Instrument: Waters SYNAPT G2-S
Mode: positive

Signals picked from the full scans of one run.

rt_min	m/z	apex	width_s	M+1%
12.06	240.004	2.0e2	31	-
12.11	761.561	1.0e3	33	-
12.11	708.804	3.7e2	157	-
12.11	178.097	3.5e2	79	-
12.11	245.114	2.2e2	33	-
12.11	760.221	1.9e2	36	-
12.11	192.177	1.7e2	28	-
12.19	537.352	2.1e3	21	-
12.19	357.146	2.1e3	36	18
12.19	373.120	1.3e3	31	-
12.19	354.284	1.2e3	124	-
12.19	355.284	8.9e2	84	-
12.19	425.135	5.0e2	23	-
12.19	389.094	4.8e2	41	-
12.19	745.596	4.5e2	40	-
12.19	441.107	4.0e2	28	-
12.19	329.229	4.0e2	129	-
12.19	277.104	4.0e2	88	-
12.19	264.845	3.3e2	88	-
12.19	260.898	2.8e2	28	-
12.19	463.877	2.4e2	33	-
12.19	153.066	2.4e2	41	-
12.19	493.118	2.4e2	25	-
12.19	136.048	2.2e2	69	-
12.25	262.180	4.3e2	88	-
12.25	172.112	4.0e2	120	-
12.25	373.218	3.9e2	104	-
12.25	181.096	3.8e2	40	-
12.25	203.129	3.5e2	28	-
12.25	734.535	3.2e2	23	-
12.25	194.129	3.2e2	125	-
12.25	167.079	2.9e2	68	-
12.25	362.151	2.4e2	44	-
12.33	125.108	1.5e3	230	-
12.33	259.151	5.3e2	40	-
12.33	640.814	5.2e2	76	-
12.33	133.077	3.8e2	92	-
12.33	269.136	2.8e2	28	-
12.33	766.761	2.5e2	25	-
12.39	846.697	4.5e2	89	52
12.39	831.677	4.1e2	44	-
12.39	817.675	3.8e2	44	-
12.39	165.049	3.7e2	112	-
12.39	149.023	3.2e2	96	-
12.39	468.802	2.9e2	48	-
12.39	265.141	2.9e2	31	-
12.39	776.789	2.4e2	23	-
12.44	144.081	9.5e2	177	-
12.44	355.151	5.5e2	36	-
12.44	118.065	4.9e2	106	-
12.44	204.113	3.1e2	31	-
12.44	166.134	3.0e2	173	-
12.44	401.142	3.0e2	28	-
12.44	214.113	2.7e2	23	-
12.44	318.128	2.6e2	31	-
12.44	426.826	2.5e2	49	-
12.52	109.077	9.1e2	245	-
12.52	146.981	9.0e2	200	-
12.52	103.076	6.8e2	129	-
12.52	108.081	5.7e2	137	-
12.52	190.134	3.8e2	152	-
12.52	217.144	3.2e2	40	-
12.52	184.112	3.1e2	135	-
12.52	284.331	2.4e2	33	-
12.52	317.136	2.3e2	23	-
12.52	309.203	2.2e2	31	-
12.58	152.118	7.2e2	60	-
12.58	189.052	5.8e2	60	-
12.58	402.354	5.5e2	73	-
12.58	400.216	4.8e2	125	-
12.58	166.109	4.3e2	193	-
12.58	206.128	4.0e2	56	-
12.58	153.114	3.8e2	97	-
12.58	192.113	3.8e2	185	-
12.58	437.205	3.4e2	48	-
12.58	845.684	3.2e2	28	-
12.58	164.082	2.8e2	48	-
12.58	124.076	2.6e2	25	-
12.58	815.703	2.6e2	28	-
12.58	113.071	2.5e2	40	-
12.58	149.071	2.3e2	137	-
12.58	206.191	2.3e2	25	-
12.58	388.392	2.0e2	31	-
12.66	174.128	1.6e3	242	-
12.66	138.103	1.4e3	233	-
12.66	110.072	1.0e3	240	-
12.66	175.132	8.5e2	144	-
12.66	280.096	6.6e2	53	-
12.66	274.169	5.9e2	33	-
12.66	304.299	5.6e2	35	-
12.66	220.111	5.4e2	56	-
12.66	789.598	4.7e2	41	-
12.66	399.249	4.2e2	92	-
12.66	167.119	4.1e2	64	-
12.66	313.236	3.8e2	56	-
12.66	395.238	3.2e2	40	-
12.66	289.141	2.6e2	36	-
12.66	790.635	2.5e2	40	-
12.72	122.097	1.8e3	237	-
12.72	125.091	1.1e3	205	-
